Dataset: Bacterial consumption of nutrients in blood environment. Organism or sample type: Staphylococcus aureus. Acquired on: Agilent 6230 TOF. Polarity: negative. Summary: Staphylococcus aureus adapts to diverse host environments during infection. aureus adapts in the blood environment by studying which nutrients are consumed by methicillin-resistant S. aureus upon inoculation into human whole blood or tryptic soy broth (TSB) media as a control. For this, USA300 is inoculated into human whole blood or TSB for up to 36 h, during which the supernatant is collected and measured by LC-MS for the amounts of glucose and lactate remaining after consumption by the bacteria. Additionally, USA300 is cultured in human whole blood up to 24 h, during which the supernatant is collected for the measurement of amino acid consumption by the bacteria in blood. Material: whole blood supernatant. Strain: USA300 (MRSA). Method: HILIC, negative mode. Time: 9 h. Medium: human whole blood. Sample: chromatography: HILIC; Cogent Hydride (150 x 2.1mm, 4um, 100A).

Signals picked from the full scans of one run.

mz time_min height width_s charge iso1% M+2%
413.987 0.76 9.2e3 12 - - -
484.079 0.76 8.8e3 4 - - -
434.082 0.76 8.5e3 8 - - -
481.291 0.76 7.6e3 6 - - -
401.200 0.76 7.6e3 7 - - -
458.990 0.76 7.5e3 4 - - -
444.071 0.76 7.0e3 10 - - -
176.982 0.76 6.8e3 5 - - -
515.149 0.76 6.1e3 12 - - -
521.285 0.76 6.0e3 5 - - -
533.163 0.76 5.9e3 8 - - -
440.017 0.78 2.0e4 5 - - -
489.265 0.78 1.2e4 13 - - -
275.999 0.78 1.1e4 9 - - -
445.895 0.78 1.1e4 10 - - -
633.322 0.78 9.8e3 12 1 51 -
1037.997 0.78 9.2e3 14 - - -
200.812 0.78 8.8e3 10 - - -
722.265 0.78 8.5e3 10 - - -
299.769 0.78 7.6e3 10 - - -
198.814 0.78 7.6e3 11 - - -
193.088 0.78 6.7e3 7 - - -
549.193 0.78 6.6e3 12 - - -
246.004 0.80 1.9e4 7 - - -
547.181 0.80 1.6e4 12 1 47 -
378.918 0.80 1.1e4 13 - - -
443.897 0.80 9.5e3 9 - - -
269.962 0.80 6.4e3 6 - - -
341.033 0.81 2.4e4 12 - - -
133.943 0.81 1.2e4 4 - - -
194.912 0.81 1.1e4 8 - - -
383.146 0.81 9.6e3 12 - - -
303.763 0.81 8.6e3 10 - - -
347.970 0.81 6.2e3 10 - - -
384.066 0.83 2.3e4 10 - - -
252.883 0.83 2.2e4 8 - - -
141.915 0.83 2.2e4 10 - - -
143.911 0.83 2.0e4 9 - - -
182.827 0.83 1.6e4 6 - - -
781.400 0.83 1.5e4 7 1 52 -
301.766 0.83 1.4e4 11 - - -
208.975 0.83 1.3e4 9 - - -
265.853 0.83 1.2e4 7 - - -
236.888 0.83 1.1e4 6 - - -
617.443 0.83 1.0e4 6 - - -
779.402 0.83 1.0e4 5 - - -
267.851 0.83 1.0e4 6 - - -
174.899 0.83 8.6e3 6 - - -
255.875 0.83 8.5e3 7 - - -
283.922 0.83 8.5e3 6 - - -
179.895 0.83 7.9e3 6 - - -
138.884 0.83 7.8e3 8 - - -
251.056 0.83 6.9e3 8 - - -
221.899 0.83 6.7e3 10 - - -
340.023 0.83 6.6e3 7 - - -
314.852 0.83 6.6e3 6 - - -
385.061 0.83 6.1e3 8 - - -
738.256 0.83 6.0e3 7 - - -
210.960 0.85 2.2e4 7 - - -
414.075 0.85 1.3e4 8 - - -
412.081 0.85 1.2e4 6 - - -
241.911 0.85 1.0e4 7 - - -
342.032 0.85 1.0e4 6 - - -
243.909 0.85 9.7e3 6 - - -
243.005 0.85 9.3e3 4 - - -
550.227 0.85 7.4e3 6 - - -
257.869 0.85 6.0e3 7 - - -
248.900 0.86 2.5e4 6 - - -
246.988 0.86 2.2e4 7 - - -
353.090 0.86 1.6e4 17 - - -
218.788 0.86 1.5e4 10 - - -
252.734 0.86 1.2e4 11 - - -
312.841 0.86 1.1e4 7 - - -
289.701 0.86 9.7e3 8 - - -
216.791 0.86 9.6e3 10 - - -
421.076 0.86 9.4e3 11 - - -
453.124 0.86 8.8e3 7 - - -
248.739 0.86 8.7e3 8 - - -
260.941 0.86 8.5e3 13 - - -
534.175 0.86 8.2e3 8 - - -
331.653 0.86 7.3e3 6 - - -
435.019 0.86 7.1e3 6 - - -
285.706 0.88 2.6e4 11 - - -
498.094 0.88 2.1e4 7 1 37 -
287.703 0.88 2.1e4 11 - - -
382.068 0.88 2.0e4 10 - - -
245.753 0.88 1.9e4 12 - - -
349.998 0.88 1.5e4 8 - - -
283.709 0.88 1.3e4 10 - - -
226.760 0.88 1.2e4 7 - - -
329.657 0.88 8.0e3 5 - - -
302.923 0.88 7.6e3 14 - - -
499.991 0.88 7.1e3 6 - - -
303.679 0.88 6.6e3 8 - - -
397.194 0.90 1.2e4 5 - - -
440.023 0.90 1.0e4 5 - - -
402.021 0.90 6.6e3 7 - - -
94.924 0.91 1.4e4 10 - - -
675.198 0.93 1.3e4 16 - - -
800.243 0.95 1.5e4 17 - - -
763.479 0.95 1.5e4 4 - - -
669.381 0.96 3.0e4 7 - - -
699.406 0.96 2.8e4 5 - - -
555.289 0.96 2.7e4 10 - - -
207.810 0.96 2.6e4 4 - - -
317.137 0.96 2.2e4 18 - - -
211.801 0.96 1.9e4 6 - - -
213.785 0.96 1.4e4 7 - - -
587.431 0.98 3.1e4 5 - - -
523.426 0.98 3.1e4 5 - - -
603.426 0.98 3.0e4 4 - - -
528.345 0.98 3.0e4 5 - - -
679.415 0.98 2.9e4 5 - - -
425.239 0.98 2.8e4 8 - - -
627.429 0.98 2.7e4 4 - - -
697.393 0.98 2.6e4 6 - - -
689.397 0.98 2.2e4 10 - - -
556.379 0.98 2.1e4 8 - - -
534.269 0.98 1.7e4 4 - - -
537.277 1.00 3.1e4 7 - - -
194.933 1.00 3.1e4 11 - - -
133.951 1.00 2.9e4 18 - - -
635.381 1.00 2.9e4 7 - - -
551.460 1.00 2.9e4 7 - - -
238.885 1.00 2.5e4 8 - - -
200.958 1.00 2.4e4 9 - - -
251.063 1.00 1.8e4 9 - - -
198.960 1.00 1.8e4 4 - - -
174.898 1.00 1.6e4 4 - - -
305.068 1.00 1.5e4 6 - - -
687.384 1.00 1.4e4 8 - - -
204.789 1.01 3.1e4 14 - - -
138.018 1.01 1.2e4 8 - - -
257.939 1.03 2.9e4 12 - - -
208.785 1.03 2.1e4 13 - - -
250.737 1.03 1.6e4 18 - - -
220.770 1.06 2.7e4 10 - - -
159.099 1.06 2.7e4 4 - - -
530.272 1.06 2.1e4 5 - - -
285.705 1.06 1.6e4 4 - - -
245.750 1.06 1.5e4 11 - - -
285.126 1.06 1.5e4 9 - - -
569.294 1.08 2.7e4 5 - - -
264.057 1.08 2.7e4 6 - - -
556.297 1.08 2.3e4 5 - - -
457.219 1.08 2.0e4 9 - - -
84.005 1.08 1.9e4 4 - - -
541.428 1.08 1.7e4 6 - - -
385.219 1.10 2.5e4 4 - - -
298.151 1.10 2.5e4 5 - - -
381.080 1.10 2.1e4 4 - - -
264.740 1.10 2.1e4 17 - - -
327.180 1.10 2.0e4 16 - - -
613.450 1.10 2.0e4 5 - - -
574.448 1.10 1.8e4 5 - - -
567.295 1.10 1.6e4 5 - - -
569.469 1.10 1.4e4 5 - - -
142.989 1.11 3.1e4 13 - - -
248.039 1.11 2.7e4 10 - - -
252.054 1.11 1.6e4 6 - - -
236.093 1.13 2.8e4 13 - - -
359.065 1.13 2.0e4 5 - - -
270.736 1.13 1.8e4 12 - - -
101.024 1.13 1.5e4 4 - - -
253.140 1.13 1.4e4 4 - - -
619.037 1.15 3.0e4 4 - - -
507.226 1.15 2.8e4 4 - - -
139.014 1.15 2.7e4 6 - - -
172.094 1.16 2.3e4 4 - - -
170.945 1.16 2.0e4 5 - - -
250.977 1.16 1.3e4 14 - - -
430.987 1.16 1.2e4 5 - - -
71.013 1.16 1.1e4 6 - - -
194.055 1.18 2.9e4 6 - - -
410.216 1.18 1.9e4 5 - - -
438.121 1.18 1.1e4 11 - - -
75.008 1.20 2.6e4 7 - - -
198.807 1.20 2.6e4 7 - - -
164.834 1.20 2.5e4 19 - - -
196.809 1.20 2.4e4 5 - - -
270.953 1.20 2.3e4 5 - - -
224.052 1.20 2.0e4 12 - - -
171.062 1.20 1.7e4 9 - - -
426.156 1.20 1.5e4 6 - - -
264.068 1.20 1.4e4 8 - - -
108.900 1.20 1.3e4 4 - - -
152.020 1.20 1.3e4 7 - - -
249.864 1.20 9.0e3 4 - - -
80.209 1.20 8.8e3 7 - - -
160.015 1.20 8.7e3 8 - - -
212.011 1.21 3.1e4 7 - - -
242.034 1.21 2.7e4 8 - - -
130.956 1.21 2.4e4 23 - - -
272.945 1.21 1.8e4 7 - - -
221.094 1.21 1.5e4 5 - - -
257.817 1.21 1.1e4 7 - - -
138.017 1.21 1.0e4 9 - - -
175.838 1.21 1.0e4 7 - - -
72.991 1.21 9.3e3 19 - - -
259.814 1.21 8.4e3 5 - - -
